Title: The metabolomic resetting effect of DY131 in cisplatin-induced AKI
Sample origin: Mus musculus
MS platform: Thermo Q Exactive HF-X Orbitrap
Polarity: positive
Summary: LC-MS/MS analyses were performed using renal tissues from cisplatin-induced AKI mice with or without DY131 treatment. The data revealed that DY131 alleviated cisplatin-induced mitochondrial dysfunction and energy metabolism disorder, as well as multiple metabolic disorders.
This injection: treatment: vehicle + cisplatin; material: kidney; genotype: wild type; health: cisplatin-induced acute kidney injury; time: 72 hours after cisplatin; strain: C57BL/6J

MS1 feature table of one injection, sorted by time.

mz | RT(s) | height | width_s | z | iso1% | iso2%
273.0 | 252 | 4.0e4 | 4 | - | - | -
107.1 | 252 | 3.4e4 | 7 | - | - | -
456.1 | 252 | 2.5e4 | 4 | - | - | -
322.2 | 252 | 2.3e4 | 16 | - | - | -
188.1 | 253 | 2.4e5 | 4 | - | - | -
210.1 | 253 | 1.3e5 | 4 | - | - | -
925.5 | 253 | 5.3e4 | 4 | - | - | -
257.1 | 253 | 4.6e4 | 6 | - | - | -
271.1 | 253 | 4.1e4 | 7 | - | - | -
927.5 | 253 | 4.0e4 | 4 | - | - | -
536.2 | 253 | 2.6e4 | 7 | - | - | -
253.1 | 254 | 5.2e4 | 12 | - | - | -
139.1 | 254 | 4.0e4 | 7 | - | - | -
280.0 | 255 | 2.0e5 | 6 | - | - | -
140.1 | 255 | 1.2e5 | 20 | - | - | -
285.1 | 255 | 4.7e4 | 6 | - | - | -
310.2 | 255 | 3.8e4 | 10 | - | - | -
225.2 | 255 | 3.3e4 | 11 | - | - | -
142.1 | 256 | 4.2e5 | 32 | - | - | -
226.2 | 256 | 1.5e5 | 6 | - | - | -
176.1 | 256 | 6.5e4 | 6 | - | - | -
314.1 | 256 | 4.0e4 | 29 | - | - | -
298.1 | 257 | 4.0e5 | 40 | 1 | 10 | -
396.2 | 257 | 3.0e5 | 4 | - | - | -
288.2 | 257 | 7.5e4 | 19 | - | - | -
272.1 | 257 | 5.3e4 | 19 | - | - | -
277.0 | 257 | 5.3e4 | 5 | - | - | -
313.1 | 257 | 4.7e4 | 41 | - | - | -
233.1 | 257 | 4.5e4 | 13 | - | - | -
109.1 | 257 | 4.0e4 | 29 | - | - | -
122.5 | 257 | 3.5e4 | 10 | - | - | -
309.2 | 257 | 2.6e4 | 13 | - | - | -
265.1 | 258 | 4.6e4 | 15 | - | - | -
212.1 | 259 | 1.4e5 | 6 | 1 | 16 | -
295.1 | 259 | 8.7e4 | 7 | - | - | -
234.1 | 259 | 7.8e4 | 7 | - | - | -
218.1 | 259 | 7.4e4 | 5 | - | - | -
96.0 | 259 | 6.7e4 | 40 | - | - | -
230.1 | 259 | 3.8e4 | 7 | - | - | -
74.0 | 259 | 2.9e4 | 11 | - | - | -
198.1 | 259 | 2.5e4 | 8 | - | - | -
84.1 | 260 | 3.7e5 | 8 | - | - | -
184.1 | 260 | 3.2e5 | 6 | - | - | -
290.2 | 260 | 1.4e5 | 4 | - | - | -
157.1 | 260 | 1.3e5 | 24 | - | - | -
259.1 | 260 | 1.3e5 | 6 | - | - | -
570.3 | 260 | 6.1e4 | 5 | - | - | -
103.1 | 260 | 5.6e4 | 14 | - | - | -
81.0 | 260 | 3.5e4 | 13 | - | - | -
121.1 | 260 | 3.2e4 | 11 | - | - | -
228.2 | 260 | 2.7e4 | 7 | - | - | -
215.0 | 260 | 2.5e4 | 5 | - | - | -
546.3 | 261 | 3.6e5 | 5 | 1 | 28 | -
355.1 | 261 | 2.2e5 | 5 | - | - | -
496.3 | 261 | 1.7e5 | 5 | - | - | -
263.1 | 261 | 1.0e5 | 7 | - | - | -
232.1 | 262 | 1.5e5 | 4 | - | - | -
80.0 | 262 | 4.6e4 | 34 | - | - | -
419.3 | 262 | 3.1e4 | 20 | - | - | -
174.1 | 263 | 4.1e5 | 6 | 1 | 11 | -
645.3 | 263 | 6.3e4 | 4 | - | - | -
201.0 | 263 | 3.7e4 | 28 | - | - | -
813.5 | 263 | 2.2e4 | 7 | - | - | -
385.3 | 264 | 1.9e5 | 5 | - | - | -
202.1 | 264 | 1.2e5 | 11 | - | - | -
154.1 | 264 | 1.1e5 | 9 | - | - | -
158.1 | 265 | 3.9e5 | 5 | - | - | -
621.3 | 265 | 3.6e5 | 5 | 1 | 38 | -
84.1 | 265 | 3.6e5 | 28 | - | - | -
86.1 | 265 | 2.1e5 | 7 | - | - | -
603.3 | 265 | 2.0e5 | 4 | - | - | -
270.1 | 265 | 1.6e5 | 5 | - | - | -
638.3 | 265 | 1.3e5 | 5 | - | - | -
643.3 | 265 | 1.0e5 | 4 | - | - | -
170.1 | 265 | 7.4e4 | 5 | - | - | -
522.3 | 265 | 6.2e4 | 6 | - | - | -
91.1 | 265 | 3.7e4 | 19 | - | - | -
322.2 | 265 | 2.1e4 | 8 | - | - | -
303.1 | 266 | 3.3e5 | 8 | - | - | -
196.0 | 266 | 2.2e5 | 26 | - | - | -
159.1 | 266 | 2.1e5 | 7 | - | - | -
226.2 | 266 | 1.7e5 | 14 | - | - | -
143.1 | 266 | 1.1e5 | 16 | - | - | -
117.1 | 266 | 7.9e4 | 13 | - | - | -
164.0 | 266 | 3.3e4 | 4 | - | - | -
279.2 | 266 | 1.9e4 | 7 | - | - | -
162.1 | 267 | 3.3e5 | 5 | - | - | -
496.3 | 267 | 2.0e5 | 4 | - | - | -
97.1 | 267 | 1.2e5 | 66 | - | - | -
339.3 | 267 | 1.0e5 | 5 | - | - | -
110.1 | 267 | 9.1e4 | 31 | - | - | -
505.3 | 267 | 8.6e4 | 4 | - | - | -
288.2 | 267 | 7.8e4 | 6 | - | - | -
135.6 | 267 | 3.6e4 | 4 | - | - | -
179.1 | 267 | 3.5e4 | 26 | - | - | -
107.1 | 267 | 2.6e4 | 7 | - | - | -
304.2 | 268 | 3.7e5 | 5 | 1 | 12 | -
268.1 | 268 | 3.7e5 | 3 | - | - | -
129.1 | 268 | 3.0e5 | 8 | - | - | -
204.1 | 268 | 2.6e5 | 4 | - | - | -
85.1 | 268 | 2.0e5 | 22 | - | - | -
269.1 | 268 | 1.6e5 | 5 | - | - | -
138.0 | 268 | 1.3e5 | 21 | - | - | -
256.1 | 268 | 1.1e5 | 5 | - | - | -
75.1 | 268 | 9.5e4 | 5 | - | - | -
548.3 | 268 | 8.9e4 | 4 | - | - | -
186.1 | 268 | 8.8e4 | 6 | - | - | -
235.0 | 268 | 4.5e4 | 33 | - | - | -
176.1 | 268 | 4.3e4 | 5 | - | - | -
209.2 | 268 | 3.2e4 | 7 | - | - | -
234.1 | 268 | 3.1e4 | 18 | - | - | -
275.1 | 268 | 2.4e4 | 10 | - | - | -
337.3 | 269 | 3.0e5 | 4 | - | - | -
281.1 | 269 | 6.4e4 | 39 | - | - | -
508.3 | 269 | 3.9e4 | 4 | - | - | -
278.1 | 269 | 2.5e4 | 9 | - | - | -
139.1 | 270 | 2.7e5 | 7 | - | - | -
190.1 | 270 | 1.8e5 | 5 | - | - | -
252.1 | 270 | 8.6e4 | 6 | - | - | -
267.1 | 270 | 6.6e4 | 12 | - | - | -
173.1 | 270 | 6.0e4 | 7 | - | - | -
283.1 | 270 | 2.5e4 | 12 | - | - | -
313.3 | 271 | 1.3e5 | 5 | - | - | -
302.1 | 272 | 1.9e5 | 7 | - | - | -
318.1 | 272 | 1.1e5 | 9 | - | - | -
645.3 | 272 | 2.0e4 | 4 | - | - | -
498.3 | 273 | 1.9e5 | 4 | - | - | -
621.3 | 273 | 5.6e4 | 4 | - | - | -
244.1 | 274 | 2.7e5 | 8 | - | - | -
623.3 | 274 | 8.5e4 | 4 | - | - | -
237.2 | 274 | 7.1e4 | 17 | - | - | -
300.2 | 274 | 4.5e4 | 6 | - | - | -
339.3 | 274 | 8.6e4 | 4 | - | - | -
153.1 | 274 | 6.8e4 | 7 | - | - | -
419.3 | 274 | 2.4e4 | 15 | - | - | -
238.1 | 275 | 1.4e5 | 4 | - | - | -
262.1 | 275 | 7.7e4 | 5 | - | - | -
318.2 | 275 | 6.2e4 | 6 | - | - | -
95.1 | 275 | 4.4e4 | 25 | - | - | -
387.2 | 275 | 3.6e4 | 7 | - | - | -
382.2 | 275 | 2.6e4 | 5 | - | - | -
159.0 | 276 | 2.3e5 | 40 | - | - | -
260.1 | 276 | 4.1e4 | 8 | - | - | -
209.1 | 276 | 3.3e4 | 7 | - | - | -
197.1 | 276 | 1.5e4 | 7 | - | - | -
264.1 | 277 | 1.7e5 | 11 | - | - | -
226.2 | 277 | 1.1e5 | 5 | - | - | -
313.3 | 277 | 1.0e5 | 5 | - | - | -
556.3 | 277 | 3.4e4 | 4 | - | - | -
231.1 | 278 | 3.5e5 | 6 | - | - | -
90.1 | 278 | 2.3e5 | 8 | - | - | -
224.1 | 278 | 2.2e5 | 7 | - | - | -
326.2 | 278 | 1.8e5 | 4 | - | - | -
191.1 | 278 | 1.2e5 | 5 | - | - | -
195.0 | 278 | 4.7e4 | 17 | - | - | -
330.2 | 278 | 3.3e4 | 6 | - | - | -
98.1 | 279 | 7.1e4 | 54 | - | - | -
169.1 | 280 | 2.4e5 | 63 | - | - | -
199.0 | 280 | 1.1e5 | 21 | - | - | -
256.1 | 280 | 1.1e5 | 5 | 1 | 22 | -
203.1 | 280 | 6.4e4 | 4 | - | - | -
623.3 | 280 | 4.6e4 | 7 | - | - | -
625.4 | 280 | 2.7e4 | 4 | - | - | -
211.1 | 280 | 2.4e4 | 6 | - | - | -
168.1 | 281 | 8.9e4 | 10 | - | - | -
219.1 | 281 | 5.1e4 | 7 | - | - | -
183.1 | 281 | 4.7e4 | 17 | - | - | -
82.1 | 281 | 3.1e4 | 18 | - | - | -
164.1 | 281 | 2.3e4 | 9 | - | - | -
198.1 | 281 | 2.3e4 | 7 | - | - | -
148.1 | 282 | 1.0e5 | 16 | - | - | -
320.2 | 282 | 5.4e4 | 7 | - | - | -
210.1 | 282 | 3.3e4 | 5 | - | - | -
226.2 | 283 | 1.4e5 | 8 | - | - | -
241.0 | 283 | 5.2e4 | 14 | - | - | -
359.1 | 283 | 4.0e4 | 5 | - | - | -
225.2 | 283 | 3.5e4 | 16 | - | - | -
375.1 | 283 | 2.4e4 | 8 | - | - | -
286.1 | 284 | 5.7e4 | 5 | - | - | -
289.1 | 284 | 4.0e4 | 4 | - | - | -
298.1 | 285 | 2.7e5 | 14 | 1 | 13 | -
107.0 | 285 | 1.7e5 | 6 | - | - | -
131.1 | 285 | 1.4e5 | 5 | - | - | -
149.1 | 285 | 1.2e5 | 6 | - | - | -
294.1 | 285 | 1.2e5 | 4 | - | - | -
91.1 | 285 | 9.5e4 | 6 | - | - | -
399.1 | 285 | 6.6e4 | 4 | - | - | -
155.0 | 286 | 3.0e5 | 4 | - | - | -
163.1 | 286 | 1.6e5 | 6 | - | - | -
266.1 | 286 | 1.5e5 | 9 | - | - | -
251.1 | 286 | 1.5e5 | 5 | - | - | -
227.1 | 286 | 1.4e5 | 11 | - | - | -
316.0 | 286 | 7.3e4 | 4 | - | - | -
388.0 | 286 | 7.0e4 | 4 | - | - | -
213.1 | 286 | 2.9e4 | 6 | - | - | -
288.2 | 287 | 3.1e5 | 5 | - | - | -
229.2 | 287 | 2.2e5 | 5 | - | - | -
215.1 | 287 | 8.7e4 | 5 | - | - | -
115.1 | 287 | 7.4e4 | 9 | - | - | -
219.1 | 287 | 7.1e4 | 4 | - | - | -
347.1 | 287 | 4.5e4 | 6 | - | - | -
160.1 | 287 | 3.9e4 | 6 | - | - | -
236.1 | 287 | 3.9e4 | 8 | - | - | -
252.2 | 288 | 1.5e5 | 6 | - | - | -
173.1 | 288 | 3.9e5 | 5 | - | - | -
193.0 | 291 | 2.0e5 | 24 | - | - | -
228.1 | 291 | 1.5e5 | 5 | - | - | -
220.1 | 294 | 3.3e5 | 6 | - | - | -
199.1 | 297 | 4.0e5 | 6 | - | - | -
176.1 | 297 | 2.6e5 | 5 | - | - | -
306.1 | 297 | 9.1e4 | 8 | - | - | -
196.0 | 297 | 8.5e4 | 8 | - | - | -
247.2 | 298 | 1.9e5 | 6 | - | - | -
284.1 | 298 | 9.1e4 | 15 | - | - | -
274.2 | 298 | 7.1e4 | 4 | - | - | -
232.1 | 298 | 3.1e5 | 6 | - | - | -
254.1 | 298 | 2.7e5 | 6 | - | - | -
162.1 | 298 | 1.8e5 | 5 | - | - | -
201.2 | 298 | 1.1e5 | 4 | - | - | -
116.1 | 299 | 3.0e5 | 5 | - | - | -
189.1 | 299 | 2.1e5 | 6 | - | - | -
202.1 | 299 | 2.0e5 | 18 | - | - | -
271.1 | 299 | 1.6e5 | 5 | - | - | -
255.1 | 299 | 8.9e4 | 6 | - | - | -
159.0 | 299 | 6.9e4 | 17 | - | - | -
293.1 | 299 | 5.2e4 | 5 | - | - | -
72.1 | 299 | 4.3e4 | 5 | - | - | -
205.1 | 299 | 4.3e4 | 4 | - | - | -
266.1 | 300 | 1.1e5 | 7 | - | - | -
331.1 | 300 | 9.2e4 | 6 | - | - | -
298.0 | 300 | 8.2e4 | 11 | - | - | -
177.1 | 300 | 6.8e4 | 7 | - | - | -
250.1 | 301 | 1.7e5 | 6 | - | - | -
175.0 | 301 | 5.5e4 | 16 | - | - | -
142.1 | 301 | 4.9e4 | 12 | - | - | -
228.1 | 302 | 3.5e5 | 8 | - | - | -
183.1 | 302 | 2.8e5 | 6 | - | - | -
231.1 | 302 | 1.4e5 | 6 | - | - | -
211.1 | 302 | 7.8e4 | 5 | - | - | -
298.1 | 302 | 7.2e4 | 10 | - | - | -
323.0 | 302 | 6.5e4 | 17 | - | - | -
143.1 | 302 | 4.1e4 | 10 | - | - | -
139.0 | 303 | 1.6e5 | 19 | - | - | -
223.1 | 303 | 1.2e5 | 19 | - | - | -
83.1 | 303 | 1.2e5 | 11 | - | - | -
239.1 | 303 | 8.7e4 | 5 | - | - | -
194.2 | 303 | 5.9e4 | 8 | - | - | -
200.1 | 304 | 1.6e5 | 4 | - | - | -
146.1 | 304 | 6.6e4 | 13 | - | - | -
115.1 | 304 | 5.0e4 | 9 | - | - | -
295.1 | 304 | 3.0e4 | 6 | - | - | -
380.1 | 304 | 2.9e4 | 8 | - | - | -
279.1 | 304 | 2.3e4 | 5 | - | - | -
234.1 | 305 | 3.7e5 | 5 | - | - | -
241.0 | 305 | 1.6e5 | 18 | 1 | 26 | -
216.1 | 305 | 1.5e5 | 4 | - | - | -
361.1 | 305 | 1.4e5 | 8 | - | - | -
256.1 | 305 | 1.3e5 | 4 | - | - | -
237.1 | 305 | 1.1e5 | 6 | - | - | -
226.2 | 305 | 9.0e4 | 15 | - | - | -
345.1 | 305 | 5.1e4 | 6 | - | - | -
238.0 | 305 | 5.0e4 | 7 | - | - | -
139.1 | 305 | 4.4e4 | 6 | - | - | -
301.1 | 305 | 4.3e4 | 6 | - | - | -
272.1 | 305 | 3.1e4 | 6 | - | - | -
341.2 | 306 | 7.6e4 | 7 | - | - | -
245.1 | 306 | 5.3e4 | 6 | - | - | -
221.2 | 307 | 1.2e5 | 4 | - | - | -
268.1 | 307 | 1.1e5 | 6 | - | - | -
188.1 | 307 | 2.4e4 | 8 | - | - | -
138.1 | 308 | 2.9e5 | 4 | - | - | -
339.0 | 308 | 9.4e4 | 18 | - | - | -
122.1 | 309 | 2.6e5 | 15 | - | - | -
87.1 | 309 | 2.3e5 | 15 | - | - | -
83.1 | 309 | 1.4e5 | 10 | - | - | -
285.1 | 309 | 1.0e5 | 4 | - | - | -
80.0 | 309 | 4.0e4 | 4 | - | - | -
109.1 | 309 | 3.0e4 | 10 | - | - | -
260.1 | 310 | 4.0e5 | 5 | 1 | 15 | -
212.1 | 310 | 1.8e5 | 4 | 1 | 23 | -
185.0 | 310 | 1.0e5 | 20 | - | - | -
158.1 | 310 | 8.9e4 | 7 | - | - | -
125.1 | 310 | 8.1e4 | 19 | - | - | -
195.0 | 310 | 6.9e4 | 19 | - | - | -
129.1 | 310 | 5.7e4 | 10 | - | - | -
124.1 | 310 | 5.5e4 | 11 | - | - | -
207.1 | 310 | 5.4e4 | 9 | - | - | -
270.1 | 310 | 4.5e4 | 6 | - | - | -
70.1 | 310 | 2.4e4 | 14 | - | - | -
180.0 | 310 | 5.2e4 | 18 | - | - | -
217.1 | 311 | 1.4e5 | 5 | - | - | -
201.0 | 311 | 5.2e4 | 19 | - | - | -
110.1 | 311 | 3.7e4 | 6 | - | - | -
259.1 | 311 | 1.8e4 | 4 | - | - | -
101.1 | 312 | 1.8e5 | 15 | - | - | -
320.1 | 312 | 9.3e4 | 5 | - | - | -
239.1 | 312 | 7.5e4 | 4 | - | - | -
227.1 | 312 | 3.5e4 | 4 | - | - | -
225.2 | 312 | 3.3e4 | 11 | - | - | -
153.1 | 313 | 2.8e5 | 4 | - | - | -
263.1 | 313 | 9.2e4 | 5 | - | - | -
279.0 | 313 | 9.2e4 | 4 | - | - | -
274.2 | 313 | 7.2e4 | 3 | - | - | -
434.1 | 313 | 5.1e4 | 8 | - | - | -
256.3 | 313 | 4.4e4 | 11 | - | - | -
375.1 | 313 | 3.9e4 | 15 | - | - | -
380.1 | 313 | 3.1e4 | 6 | - | - | -
209.0 | 314 | 9.0e4 | 3 | - | - | -
103.1 | 314 | 7.4e4 | 5 | - | - | -
205.1 | 314 | 4.8e4 | 7 | - | - | -
414.0 | 316 | 3.1e5 | 9 | - | - | -
287.0 | 316 | 1.0e5 | 6 | - | - | -
330.0 | 317 | 3.0e5 | 7 | - | - | -
813.6 | 317 | 1.7e5 | 4 | - | - | -
149.0 | 317 | 1.5e5 | 4 | - | - | -
314.0 | 317 | 1.1e5 | 5 | - | - | -
398.0 | 317 | 9.0e4 | 8 | - | - | -
395.0 | 318 | 3.8e5 | 5 | 1 | 40 | -
94.1 | 318 | 3.2e5 | 5 | - | - | -
518.1 | 318 | 3.1e5 | 4 | - | - | -
270.0 | 318 | 2.6e5 | 5 | - | - | -
1018.1 | 318 | 2.6e5 | 4 | - | - | -
1001.1 | 318 | 2.1e5 | 4 | - | - | -
582.5 | 318 | 1.4e5 | 5 | - | - | -
74.1 | 318 | 6.3e4 | 16 | - | - | -
154.0 | 319 | 3.2e5 | 6 | - | - | -
230.0 | 319 | 1.8e5 | 7 | - | - | -
387.0 | 319 | 1.7e5 | 5 | - | - | -
312.0 | 319 | 1.5e5 | 4 | - | - | -
157.1 | 320 | 2.1e5 | 6 | - | - | -
773.1 | 320 | 1.6e5 | 6 | - | - | -
316.0 | 320 | 7.9e4 | 4 | - | - | -
83.1 | 321 | 1.4e5 | 11 | - | - | -
101.1 | 321 | 1.4e5 | 17 | - | - | -
428.2 | 321 | 1.4e5 | 3 | - | - | -
232.2 | 321 | 1.1e5 | 3 | - | - | -
152.1 | 321 | 4.4e4 | 6 | - | - | -
117.1 | 321 | 8.7e4 | 6 | - | - | -
148.1 | 322 | 2.7e5 | 11 | - | - | -
124.1 | 322 | 1.6e5 | 3 | - | - | -
302.2 | 322 | 1.1e5 | 5 | - | - | -
247.1 | 322 | 8.2e4 | 12 | - | - | -
129.1 | 322 | 7.4e4 | 12 | - | - | -
72.1 | 323 | 3.8e5 | 5 | - | - | -
263.1 | 323 | 2.7e5 | 6 | - | - | -
318.2 | 323 | 2.6e5 | 5 | - | - | -
159.1 | 323 | 2.3e5 | 6 | - | - | -
219.0 | 323 | 2.3e5 | 4 | - | - | -
244.1 | 323 | 2.2e5 | 5 | - | - | -
359.1 | 323 | 1.0e5 | 6 | - | - | -
279.0 | 323 | 9.3e4 | 6 | - | - | -
344.2 | 323 | 8.9e4 | 11 | - | - | -
344.0 | 323 | 8.6e4 | 6 | - | - | -
259.1 | 323 | 6.3e4 | 6 | - | - | -
228.1 | 324 | 1.9e5 | 4 | - | - | -
271.2 | 324 | 1.4e5 | 6 | - | - | -
161.1 | 324 | 1.2e5 | 4 | - | - | -
391.1 | 324 | 1.1e5 | 4 | - | - | -
320.1 | 324 | 1.1e5 | 6 | - | - | -
407.1 | 324 | 8.3e4 | 6 | - | - | -
347.1 | 324 | 5.6e4 | 4 | - | - | -
307.1 | 324 | 5.0e4 | 4 | - | - | -
257.1 | 324 | 4.6e4 | 4 | - | - | -
186.1 | 324 | 3.2e4 | 6 | - | - | -
310.1 | 325 | 1.4e5 | 17 | - | - | -
195.0 | 325 | 4.6e4 | 11 | - | - | -
304.2 | 326 | 2.5e5 | 7 | - | - | -
261.1 | 326 | 1.5e5 | 6 | - | - | -
91.0 | 326 | 1.1e5 | 5 | - | - | -
217.1 | 326 | 7.2e4 | 6 | - | - | -
88.1 | 326 | 7.2e4 | 13 | - | - | -
332.0 | 326 | 5.2e4 | 7 | - | - | -
323.0 | 326 | 4.8e4 | 6 | - | - | -
109.1 | 326 | 3.6e4 | 12 | - | - | -
226.1 | 328 | 3.1e5 | 4 | - | - | -
430.2 | 328 | 4.1e4 | 8 | - | - | -
75.0 | 328 | 3.3e4 | 6 | - | - | -
225.0 | 329 | 6.0e4 | 8 | - | - | -
288.3 | 329 | 4.7e4 | 12 | - | - | -
99.1 | 330 | 3.3e5 | 6 | - | - | -
277.1 | 330 | 3.3e5 | 4 | - | - | -
128.1 | 330 | 2.8e5 | 12 | - | - | -
174.1 | 330 | 2.2e5 | 6 | - | - | -
98.1 | 330 | 1.8e5 | 7 | - | - | -
155.1 | 330 | 1.7e5 | 19 | - | - | -
200.1 | 330 | 1.2e5 | 6 | - | - | -
361.1 | 330 | 1.0e5 | 7 | - | - | -
246.1 | 330 | 8.2e4 | 7 | - | - | -
105.1 | 331 | 3.8e5 | 7 | - | - | -
315.0 | 331 | 2.2e5 | 6 | - | - | -
83.1 | 331 | 1.4e5 | 8 | - | - | -
269.0 | 331 | 8.1e4 | 13 | - | - | -
152.1 | 331 | 3.1e4 | 5 | - | - | -
157.1 | 332 | 2.2e5 | 4 | - | - | -
339.0 | 332 | 1.3e5 | 5 | - | - | -
70.1 | 332 | 3.7e4 | 6 | - | - | -
290.0 | 333 | 2.7e5 | 6 | - | - | -
242.1 | 333 | 2.0e5 | 3 | - | - | -
194.0 | 334 | 3.5e5 | 5 | - | - | -
294.9 | 334 | 3.1e5 | 11 | - | - | -
